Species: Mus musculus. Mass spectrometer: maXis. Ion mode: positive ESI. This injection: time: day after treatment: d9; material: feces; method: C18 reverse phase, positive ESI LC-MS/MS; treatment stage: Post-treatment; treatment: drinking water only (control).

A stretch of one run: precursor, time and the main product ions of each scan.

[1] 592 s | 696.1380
ions = {99.079: 43, 108.083: 58, 115.075: 37, 117.089: 87, 133.086: 56, 157.122: 32, 175.131: 75, 186.120: 36, 197.113: 38, 233.174: 67, 255.152: 38, 331.207: 44, 363.194: 59, 377.214: 33, 389.244: 63, 409.255: 33, 425.255: 59, 435.248: 32, 447.286: 78, 454.278: 43, 467.303: 36, 483.296: 54, 491.308: 45, 505.332: 62, 512.316: 51, 519.320: 38, 541.336: 37, 549.356: 41, 563.372: 100, 564.370: 35, 581.341: 32, 595.360: 40, 621.409: 85, 653.398: 40, 679.450: 59, 693.113: 36}

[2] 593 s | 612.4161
ions = {117.090: 59, 233.172: 29, 244.160: 28, 303.175: 30, 313.194: 39, 317.185: 30, 331.207: 50, 361.214: 74, 366.222: 53, 375.232: 46, 380.242: 69, 389.248: 68, 395.242: 55, 395.752: 30, 402.254: 27, 409.260: 44, 419.258: 100, 424.263: 62, 424.771: 47, 431.275: 28, 433.275: 26, 438.781: 27, 447.287: 83, 448.287: 43, 453.287: 47, 453.782: 43, 468.308: 30, 478.303: 39, 482.309: 45, 482.815: 31, 505.328: 64, 511.325: 39, 511.834: 31, 535.338: 42, 563.372: 36, 593.380: 45}

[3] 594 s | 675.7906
ions = {89.058: 47, 115.073: 41, 117.090: 100, 133.086: 70, 151.085: 38, 175.132: 81, 186.120: 43, 233.174: 51, 313.194: 55, 319.169: 67, 345.202: 65, 347.198: 38, 351.220: 65, 374.223: 48, 374.726: 41, 377.210: 48, 380.245: 38, 389.249: 86, 403.243: 79, 409.263: 54, 429.274: 37, 432.263: 98, 432.770: 55, 435.252: 74, 438.281: 60, 447.289: 62, 461.285: 61, 490.308: 59, 490.811: 42, 491.306: 43, 493.291: 43, 505.330: 75, 551.337: 49, 577.363: 54, 623.390: 39, 667.425: 44}

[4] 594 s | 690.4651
ions = {117.090: 100, 133.086: 63, 144.077: 48, 157.119: 59, 173.096: 56, 175.133: 39, 177.111: 53, 186.119: 38, 305.155: 80, 313.196: 65, 351.221: 55, 363.196: 79, 367.215: 62, 380.244: 50, 389.248: 63, 390.253: 36, 396.235: 46, 421.238: 45, 425.257: 65, 447.290: 83, 454.275: 79, 461.280: 37, 479.281: 46, 483.299: 34, 483.808: 35, 490.300: 56, 505.329: 44, 512.321: 96, 512.817: 36, 537.321: 47, 541.339: 53, 563.370: 82, 564.368: 35, 595.358: 57, 621.417: 66, 679.451: 46}

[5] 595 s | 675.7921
ions = {117.090: 83, 133.085: 43, 151.085: 43, 175.133: 53, 177.110: 43, 186.122: 46, 233.174: 74, 239.146: 39, 255.150: 57, 313.194: 67, 319.171: 55, 371.240: 54, 374.227: 56, 377.212: 69, 380.244: 50, 389.248: 63, 402.248: 59, 403.242: 71, 403.747: 46, 409.264: 55, 432.266: 52, 432.770: 41, 435.252: 58, 438.282: 60, 447.291: 95, 461.288: 92, 461.789: 42, 490.308: 52, 490.811: 61, 491.305: 42, 493.296: 41, 505.330: 100, 519.327: 67, 519.831: 52, 548.853: 51, 621.410: 59}

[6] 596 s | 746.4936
ions = {89.058: 2, 99.080: 2, 108.084: 2, 115.074: 5, 117.090: 5, 133.086: 3, 157.121: 3, 175.130: 3, 197.117: 2, 233.176: 3, 331.188: 2, 337.208: 2, 338.694: 2, 344.209: 2, 345.206: 2, 361.216: 2, 373.231: 2, 389.227: 2, 395.249: 2, 405.241: 2, 417.252: 3, 419.257: 2, 424.269: 3, 433.276: 2, 439.268: 3, 446.282: 3, 468.792: 2, 535.341: 3, 549.353: 2, 623.390: 2, 651.429: 2, 667.418: 2, 683.416: 3, 692.791: 2, 709.465: 2, 746.492: 100}

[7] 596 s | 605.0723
ions = {87.042: 3, 108.087: 3, 117.091: 3, 159.129: 3, 175.131: 5, 313.197: 5, 331.205: 3, 351.219: 3, 371.237: 4, 373.236: 4, 375.230: 4, 376.234: 3, 380.237: 3, 389.246: 4, 402.756: 2, 409.262: 4, 433.274: 7, 447.292: 5, 460.303: 3, 489.812: 3, 491.320: 3, 492.321: 3, 496.328: 3, 505.333: 5, 563.375: 4, 576.377: 3, 605.069: 100}

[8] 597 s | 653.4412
ions = {87.044: 5, 99.079: 7, 108.085: 6, 115.073: 4, 117.090: 8, 133.086: 5, 137.105: 3, 157.120: 4, 175.131: 8, 197.114: 3, 217.100: 3, 233.172: 4, 317.189: 3, 333.184: 3, 351.223: 3, 371.238: 4, 375.229: 3, 388.240: 3, 389.249: 9, 390.253: 3, 391.226: 4, 395.249: 3, 405.239: 3, 409.262: 3, 429.279: 3, 433.270: 4, 447.292: 7, 463.284: 5, 505.331: 6, 507.310: 4, 533.346: 3, 563.370: 5, 603.405: 3, 621.413: 6, 637.409: 5, 653.434: 100}

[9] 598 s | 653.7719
ions = {87.043: 3, 99.079: 3, 108.085: 3, 115.075: 4, 117.090: 8, 133.087: 2, 157.121: 3, 175.133: 4, 177.110: 2, 186.125: 2, 233.174: 2, 313.201: 3, 347.204: 3, 359.224: 2, 388.244: 3, 389.251: 5, 391.227: 2, 405.243: 4, 417.259: 3, 429.276: 2, 433.243: 2, 446.282: 2, 447.292: 9, 449.266: 2, 463.284: 3, 467.302: 2, 475.302: 2, 503.314: 2, 504.321: 2, 505.331: 4, 521.331: 2, 533.338: 2, 563.369: 4, 579.366: 2, 621.409: 5, 653.768: 100}

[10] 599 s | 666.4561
ions = {115.073: 41, 117.089: 88, 157.120: 36, 175.133: 100, 177.114: 52, 233.173: 49, 331.205: 38, 375.228: 32, 380.247: 53, 380.741: 46, 381.730: 33, 389.246: 54, 410.255: 38, 417.266: 33, 438.281: 43, 439.279: 37, 447.291: 95, 449.272: 33, 467.805: 37, 468.298: 51, 468.799: 36, 497.315: 43, 503.315: 34, 505.325: 87, 506.328: 47, 563.372: 38, 564.373: 36, 565.351: 38, 621.410: 41, 623.390: 32, 662.764: 48, 663.100: 94, 663.431: 94, 663.766: 82}

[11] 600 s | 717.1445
ions = {108.084: 3, 115.073: 3, 117.090: 8, 133.086: 3, 144.074: 2, 157.122: 2, 175.131: 3, 197.112: 2, 233.172: 2, 349.179: 2, 361.218: 2, 388.241: 3, 389.246: 3, 405.242: 2, 417.260: 2, 446.284: 2, 447.293: 3, 449.267: 2, 463.282: 2, 477.299: 2, 479.281: 2, 489.818: 2, 507.320: 2, 523.302: 2, 535.334: 2, 563.365: 3, 593.380: 2, 605.392: 2, 639.388: 2, 651.425: 2, 653.397: 2, 668.777: 2, 679.459: 2, 711.446: 2, 717.141: 100}

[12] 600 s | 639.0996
ions = {87.043: 4, 99.080: 3, 108.083: 8, 115.074: 5, 117.089: 9, 157.121: 6, 175.131: 4, 233.174: 4, 313.197: 6, 331.204: 4, 347.201: 3, 361.218: 3, 366.230: 3, 371.235: 4, 389.246: 7, 395.249: 3, 405.247: 4, 419.260: 5, 424.266: 3, 429.278: 2, 447.289: 9, 448.294: 2, 463.284: 5, 467.299: 3, 477.299: 5, 487.315: 3, 491.316: 3, 505.330: 9, 521.329: 4, 535.339: 3, 540.351: 2, 563.374: 7, 621.418: 5, 639.093: 100}

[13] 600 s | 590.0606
ions = {108.086: 2, 115.073: 2, 117.089: 4, 157.117: 3, 175.129: 2, 186.121: 2, 233.180: 2, 313.198: 3, 331.204: 2, 371.240: 6, 380.243: 3, 380.751: 2, 389.250: 4, 409.264: 3, 409.764: 5, 410.267: 2, 429.278: 3, 433.272: 2, 438.286: 4, 447.292: 8, 467.301: 8, 496.327: 3, 496.831: 2, 503.310: 3, 505.332: 7, 526.348: 3, 563.376: 2, 590.059: 100}

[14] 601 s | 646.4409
ions = {117.089: 90, 133.086: 48, 157.122: 39, 175.131: 57, 233.174: 54, 255.153: 60, 289.158: 37, 330.201: 33, 331.206: 50, 342.214: 40, 347.201: 52, 359.217: 33, 371.243: 41, 380.745: 42, 388.239: 96, 389.248: 70, 405.244: 76, 409.263: 78, 409.762: 41, 417.259: 58, 417.762: 75, 438.288: 74, 447.293: 100, 463.285: 62, 467.305: 60, 475.301: 47, 475.801: 34, 504.323: 44, 504.823: 54, 505.329: 98, 521.324: 44, 525.349: 46, 563.375: 64, 621.410: 80, 637.409: 42, 640.409: 34}

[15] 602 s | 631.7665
ions = {115.074: 41, 117.091: 100, 157.125: 30, 175.132: 41, 186.123: 31, 255.156: 34, 313.196: 42, 331.207: 33, 351.224: 35, 361.215: 75, 366.228: 40, 375.230: 43, 380.240: 44, 389.247: 66, 395.246: 37, 402.256: 34, 409.266: 36, 409.766: 30, 419.258: 63, 424.266: 47, 438.286: 39, 438.782: 34, 447.291: 63, 453.293: 37, 453.791: 42, 477.305: 56, 482.310: 60, 482.807: 33, 505.329: 39, 511.324: 37, 525.348: 31, 535.344: 50, 540.854: 39, 563.373: 50, 593.377: 35, 621.416: 37}

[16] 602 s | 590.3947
ions = {117.093: 5, 233.169: 3, 313.193: 2, 331.208: 6, 342.213: 3, 371.234: 3, 380.243: 4, 380.741: 5, 389.251: 7, 409.267: 9, 438.283: 3, 447.289: 11, 448.290: 4, 467.297: 3, 467.832: 3, 505.332: 7, 561.361: 2, 563.374: 5, 564.376: 2, 587.414: 3, 590.394: 100}

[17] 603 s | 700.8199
ions = {87.043: 37, 108.086: 53, 115.075: 45, 117.092: 90, 133.085: 29, 157.122: 39, 175.135: 74, 186.124: 40, 233.175: 31, 255.156: 35, 313.198: 28, 345.208: 36, 373.232: 32, 374.229: 38, 375.237: 29, 377.218: 32, 380.243: 47, 389.251: 100, 400.268: 30, 403.251: 48, 432.272: 39, 433.278: 48, 435.259: 45, 445.275: 29, 447.292: 75, 448.298: 28, 479.284: 31, 490.313: 31, 491.315: 35, 505.334: 93, 563.378: 79, 564.388: 30, 621.417: 47, 667.427: 44, 679.462: 32, 680.457: 33}

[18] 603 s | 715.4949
ions = {117.091: 65, 133.086: 42, 144.076: 46, 157.122: 29, 173.097: 28, 175.133: 52, 186.124: 32, 233.174: 29, 313.199: 30, 331.209: 48, 351.723: 29, 380.244: 29, 389.253: 51, 396.240: 43, 409.267: 33, 421.240: 35, 425.262: 36, 438.289: 29, 447.291: 100, 454.285: 39, 467.303: 31, 479.281: 59, 483.305: 28, 491.309: 28, 505.334: 55, 541.345: 39, 563.374: 57, 570.868: 31, 595.368: 47, 621.416: 43, 679.463: 61, 711.448: 29, 711.798: 56, 712.139: 27, 712.463: 53}

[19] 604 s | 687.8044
ions = {99.081: 4, 108.086: 5, 115.074: 6, 117.091: 7, 157.122: 5, 175.133: 7, 215.143: 2, 233.177: 4, 313.196: 3, 331.210: 2, 361.221: 3, 371.238: 2, 373.236: 3, 389.251: 5, 391.232: 2, 419.261: 3, 431.269: 2, 435.254: 3, 447.293: 6, 449.275: 2, 453.288: 2, 475.305: 2, 482.315: 2, 491.317: 3, 493.298: 5, 505.335: 4, 511.331: 2, 535.346: 3, 540.351: 3, 563.375: 4, 579.372: 3, 593.387: 2, 621.420: 3, 679.461: 3, 681.446: 2, 687.796: 100}

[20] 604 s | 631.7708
ions = {87.043: 23, 115.076: 21, 117.091: 46, 175.133: 40, 205.144: 21, 233.173: 28, 313.199: 35, 331.208: 35, 337.203: 25, 351.226: 24, 351.730: 27, 357.225: 31, 361.218: 42, 366.230: 37, 380.245: 24, 389.250: 83, 390.251: 31, 395.249: 67, 409.267: 31, 410.264: 21, 419.260: 59, 424.274: 47, 431.277: 33, 433.279: 22, 438.282: 26, 447.291: 100, 448.296: 27, 453.293: 40, 453.797: 29, 467.310: 21, 477.304: 27, 482.309: 32, 505.335: 30, 511.335: 27, 563.374: 25, 621.422: 30}

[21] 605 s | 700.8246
ions = {99.080: 43, 115.076: 32, 117.091: 100, 133.086: 36, 157.124: 35, 175.134: 44, 233.178: 31, 313.198: 34, 345.208: 46, 351.225: 30, 371.244: 38, 377.217: 59, 389.254: 61, 403.253: 38, 432.274: 31, 433.280: 30, 435.260: 33, 439.282: 27, 445.274: 28, 447.295: 66, 461.292: 63, 477.304: 30, 487.328: 32, 490.312: 32, 496.332: 28, 505.338: 64, 519.340: 39, 525.352: 29, 548.355: 35, 551.347: 28, 563.380: 49, 621.422: 56, 667.427: 27, 679.463: 54, 680.466: 32, 697.468: 35}

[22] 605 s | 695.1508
ions = {99.081: 48, 115.075: 46, 117.091: 100, 133.087: 60, 151.086: 57, 157.123: 60, 175.135: 92, 233.176: 56, 313.202: 53, 319.175: 56, 345.209: 42, 371.241: 49, 374.230: 61, 377.214: 58, 389.253: 58, 403.250: 65, 409.270: 56, 410.261: 42, 432.274: 59, 432.775: 66, 435.263: 53, 438.293: 40, 439.280: 49, 447.296: 82, 461.291: 72, 461.798: 54, 490.316: 59, 490.814: 46, 505.340: 74, 519.335: 56, 519.833: 47, 548.355: 58, 551.347: 44, 563.381: 44, 667.423: 61, 679.462: 43}

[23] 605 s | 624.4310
ions = {331.958: 2, 393.972: 3, 413.980: 2, 455.992: 3, 475.998: 4, 477.993: 5, 540.012: 12, 541.013: 2, 558.021: 4, 622.035: 100, 624.428: 19}

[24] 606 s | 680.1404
ions = {99.082: 61, 108.086: 54, 115.076: 50, 117.092: 100, 157.124: 43, 175.135: 95, 186.123: 46, 233.177: 46, 313.200: 44, 333.189: 67, 371.239: 46, 380.246: 70, 389.254: 79, 391.232: 66, 405.248: 56, 409.267: 74, 410.259: 83, 417.264: 47, 424.279: 43, 431.282: 80, 433.279: 50, 438.287: 63, 439.284: 66, 446.282: 49, 447.299: 64, 449.277: 57, 468.303: 62, 475.305: 55, 489.321: 53, 497.326: 87, 505.339: 74, 518.347: 43, 526.350: 75, 565.357: 66, 621.424: 47, 623.403: 42}

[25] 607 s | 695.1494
ions = {117.091: 96, 133.086: 76, 151.085: 59, 157.122: 49, 175.133: 49, 233.179: 44, 255.160: 43, 319.174: 72, 345.207: 78, 375.243: 57, 377.217: 81, 380.255: 43, 389.255: 68, 403.253: 100, 403.754: 69, 409.272: 51, 432.272: 70, 435.263: 60, 438.288: 69, 447.294: 93, 448.297: 58, 461.291: 97, 461.793: 56, 467.312: 52, 490.319: 83, 490.818: 40, 491.315: 53, 505.339: 90, 519.334: 63, 548.355: 62, 563.383: 54, 606.397: 42, 621.422: 81, 622.430: 42, 672.791: 55, 679.467: 95}

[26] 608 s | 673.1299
ions = {108.086: 3, 115.076: 5, 117.091: 8, 137.108: 2, 157.123: 2, 175.134: 4, 186.124: 2, 233.177: 3, 313.202: 3, 347.208: 3, 371.243: 2, 380.246: 2, 388.245: 3, 389.252: 4, 409.269: 3, 417.267: 3, 419.266: 2, 438.290: 2, 446.288: 3, 447.296: 7, 449.274: 3, 463.293: 2, 467.315: 2, 475.310: 3, 491.323: 3, 504.329: 3, 505.337: 5, 506.339: 2, 507.312: 2, 521.331: 2, 563.385: 3, 621.424: 4, 637.416: 3, 665.450: 2, 673.126: 100}

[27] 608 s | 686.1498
ions = {99.081: 35, 108.089: 34, 115.076: 40, 117.093: 45, 157.104: 40, 175.135: 44, 233.176: 39, 244.169: 36, 331.209: 34, 333.193: 37, 351.229: 39, 380.247: 36, 381.236: 70, 389.253: 79, 405.245: 37, 409.269: 54, 410.262: 35, 411.262: 41, 438.288: 42, 438.790: 42, 439.281: 54, 447.297: 100, 449.278: 41, 468.304: 81, 468.803: 41, 497.321: 37, 505.339: 69, 526.348: 36, 555.368: 40, 563.380: 73, 565.364: 62, 621.420: 91, 679.467: 79, 681.442: 56, 682.453: 43, 682.791: 42}

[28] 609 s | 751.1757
ions = {108.085: 2, 115.077: 3, 117.092: 5, 133.086: 4, 157.123: 2, 158.128: 2, 173.099: 2, 175.134: 3, 177.115: 3, 186.126: 2, 197.117: 2, 233.178: 3, 344.722: 2, 389.249: 2, 402.251: 2, 403.245: 2, 405.249: 2, 431.281: 2, 446.285: 2, 447.294: 3, 448.291: 2, 460.302: 2, 461.294: 3, 477.307: 3, 491.319: 2, 503.325: 2, 505.339: 2, 505.818: 2, 525.836: 2, 548.355: 2, 592.394: 2, 672.786: 2, 702.478: 2, 702.832: 2, 749.523: 4, 751.175: 100}

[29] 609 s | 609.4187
ions = {97.065: 2, 108.086: 3, 115.076: 2, 117.093: 4, 157.123: 3, 175.133: 3, 197.116: 2, 233.178: 3, 255.159: 2, 313.200: 4, 322.203: 3, 331.212: 4, 351.225: 3, 371.244: 3, 380.249: 3, 387.237: 2, 389.255: 7, 409.270: 4, 409.779: 2, 438.290: 3, 445.275: 2, 447.297: 9, 466.297: 2, 467.309: 3, 505.337: 5, 525.349: 3, 561.363: 2, 563.383: 4, 564.387: 2, 603.411: 3, 609.416: 100}

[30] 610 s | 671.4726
ions = {87.045: 40, 99.083: 66, 108.085: 51, 117.092: 100, 157.124: 33, 175.134: 75, 233.176: 46, 359.224: 35, 371.242: 34, 375.238: 41, 380.249: 45, 388.246: 35, 389.254: 87, 405.252: 35, 409.266: 53, 417.269: 38, 431.783: 32, 446.290: 49, 446.791: 39, 447.298: 85, 449.274: 36, 450.273: 35, 453.292: 29, 463.290: 49, 467.312: 64, 505.338: 97, 533.352: 46, 562.371: 46, 563.383: 40, 579.381: 29, 621.424: 75, 637.416: 44, 665.451: 34}

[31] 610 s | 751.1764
ions = {99.082: 3, 115.076: 3, 117.092: 5, 157.129: 3, 175.134: 4, 177.113: 2, 233.181: 2, 313.198: 2, 349.188: 3, 351.231: 3, 380.252: 3, 388.238: 2, 407.227: 2, 409.272: 2, 418.256: 3, 446.291: 4, 447.294: 6, 448.296: 2, 454.287: 3, 505.326: 6, 547.364: 2, 563.377: 5, 577.387: 2, 595.367: 2, 607.402: 2, 621.416: 2, 639.399: 2, 641.437: 2, 665.447: 2, 679.460: 2, 697.432: 2, 737.511: 2, 738.504: 2, 751.175: 100}

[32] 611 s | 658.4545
ions = {87.046: 3, 89.059: 2, 108.085: 5, 115.076: 4, 117.092: 6, 175.135: 4, 233.175: 2, 313.200: 2, 331.210: 2, 337.216: 2, 347.207: 2, 361.223: 3, 366.233: 2, 389.253: 5, 395.253: 3, 405.252: 3, 409.269: 2, 419.267: 3, 424.277: 2, 438.292: 2, 447.295: 6, 453.297: 6, 454.305: 2, 467.308: 3, 477.303: 3, 482.315: 3, 496.329: 2, 505.336: 4, 511.334: 2, 540.360: 2, 549.363: 2, 563.382: 4, 621.421: 3, 651.440: 2, 658.450: 100}

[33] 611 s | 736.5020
ions = {99.079: 2, 108.085: 2, 115.076: 3, 117.091: 5, 157.123: 2, 175.134: 4, 191.132: 2, 233.178: 2, 319.171: 2, 361.221: 2, 367.223: 2, 377.218: 2, 381.246: 2, 389.255: 2, 424.277: 2, 425.269: 3, 432.276: 2, 433.278: 2, 438.288: 2, 439.279: 2, 447.296: 4, 449.277: 2, 453.304: 2, 483.305: 3, 490.318: 2, 491.322: 2, 505.340: 3, 512.328: 2, 526.346: 3, 563.381: 2, 607.408: 2, 621.424: 2, 679.470: 3, 709.475: 2, 723.495: 2, 736.500: 100}

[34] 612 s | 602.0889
ions = {117.091: 66, 175.136: 30, 186.126: 19, 215.143: 17, 233.177: 37, 255.161: 18, 313.200: 31, 331.212: 49, 342.222: 20, 351.225: 28, 371.245: 41, 380.246: 60, 380.749: 25, 387.235: 21, 389.252: 93, 390.259: 19, 391.252: 20, 408.263: 20, 409.269: 71, 409.770: 43, 410.274: 20, 429.285: 28, 438.294: 48, 438.791: 21, 447.297: 100, 448.297: 29, 467.314: 72, 467.818: 35, 487.326: 31, 496.331: 21, 505.339: 38, 506.342: 23, 525.355: 24, 525.855: 19, 554.367: 20, 563.376: 42}

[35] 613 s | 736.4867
ions = {108.085: 2, 115.074: 3, 117.090: 4, 133.083: 3, 157.100: 2, 233.173: 2, 313.195: 2, 319.171: 2, 363.192: 2, 389.245: 3, 390.250: 2, 396.237: 3, 409.264: 2, 421.233: 2, 433.274: 2, 435.251: 2, 438.278: 2, 447.287: 4, 454.280: 2, 467.306: 2, 483.299: 2, 490.308: 2, 491.319: 2, 505.325: 4, 506.327: 2, 512.316: 3, 512.824: 2, 540.348: 2, 563.369: 2, 570.859: 2, 607.396: 2, 621.410: 3, 653.402: 2, 679.452: 3, 736.486: 100}

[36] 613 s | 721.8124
ions = {89.057: 2, 115.075: 2, 117.090: 2, 133.084: 2, 157.122: 2, 175.132: 2, 233.172: 2, 255.154: 2, 359.220: 2, 361.215: 2, 374.225: 2, 386.241: 2, 389.248: 4, 403.247: 2, 405.246: 3, 419.259: 2, 424.264: 2, 431.278: 2, 433.269: 2, 447.286: 3, 460.801: 2, 461.287: 3, 463.280: 2, 468.293: 2, 475.302: 2, 477.296: 2, 490.304: 3, 505.331: 2, 637.407: 2, 667.417: 2, 679.457: 2, 721.810: 100}

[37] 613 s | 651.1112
ions = {115.074: 41, 117.090: 49, 147.099: 46, 197.114: 47, 233.174: 41, 255.156: 35, 331.205: 41, 337.206: 35, 351.220: 35, 361.216: 60, 366.226: 42, 371.235: 40, 380.239: 39, 389.245: 66, 395.244: 54, 409.263: 55, 419.258: 77, 424.269: 56, 424.764: 47, 431.279: 35, 438.281: 60, 438.781: 40, 447.287: 100, 453.288: 78, 453.795: 37, 460.297: 40, 467.302: 58, 477.298: 59, 482.311: 79, 487.325: 40, 505.329: 76, 511.328: 47, 540.854: 55, 563.367: 61, 593.378: 37, 621.410: 44}

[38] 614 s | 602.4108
ions = {99.080: 15, 117.090: 35, 175.132: 17, 176.134: 16, 186.124: 31, 313.194: 20, 322.205: 23, 331.205: 28, 342.212: 18, 342.717: 20, 351.220: 41, 371.238: 27, 380.242: 15, 380.742: 14, 389.246: 42, 409.263: 73, 409.762: 33, 410.767: 14, 438.280: 37, 438.780: 43, 447.286: 100, 448.290: 19, 466.794: 18, 467.302: 33, 468.301: 15, 468.812: 15, 487.321: 15, 496.326: 17, 496.826: 18, 503.308: 20, 505.329: 36, 561.353: 26, 563.372: 27, 564.370: 17, 574.381: 14, 574.885: 16}

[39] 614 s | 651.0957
ions = {108.081: 36, 117.086: 70, 175.128: 44, 186.120: 34, 303.168: 33, 313.187: 62, 361.205: 50, 366.219: 70, 380.234: 76, 380.733: 40, 389.239: 74, 395.238: 53, 409.251: 46, 419.246: 80, 424.259: 93, 424.759: 33, 431.266: 32, 433.265: 33, 438.275: 52, 438.773: 34, 447.276: 100, 453.278: 66, 453.779: 32, 467.300: 46, 477.286: 56, 482.297: 57, 482.802: 34, 496.315: 50, 505.317: 53, 511.317: 56, 511.817: 30, 535.324: 35, 540.338: 50, 563.357: 44, 593.368: 49, 621.400: 40}

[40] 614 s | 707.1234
ions = {87.041: 2, 99.076: 3, 108.081: 2, 115.071: 5, 117.087: 5, 133.082: 2, 157.118: 2, 175.127: 3, 205.136: 2, 233.167: 4, 347.197: 2, 366.212: 2, 388.228: 3, 389.237: 3, 391.223: 3, 395.236: 2, 410.741: 2, 419.249: 4, 433.259: 3, 439.268: 2, 447.279: 4, 460.286: 2, 463.266: 2, 467.292: 2, 475.290: 2, 477.287: 2, 482.295: 2, 491.306: 2, 505.319: 2, 511.314: 2, 535.328: 2, 563.364: 2, 621.396: 3, 658.416: 2, 680.448: 2, 707.120: 100}
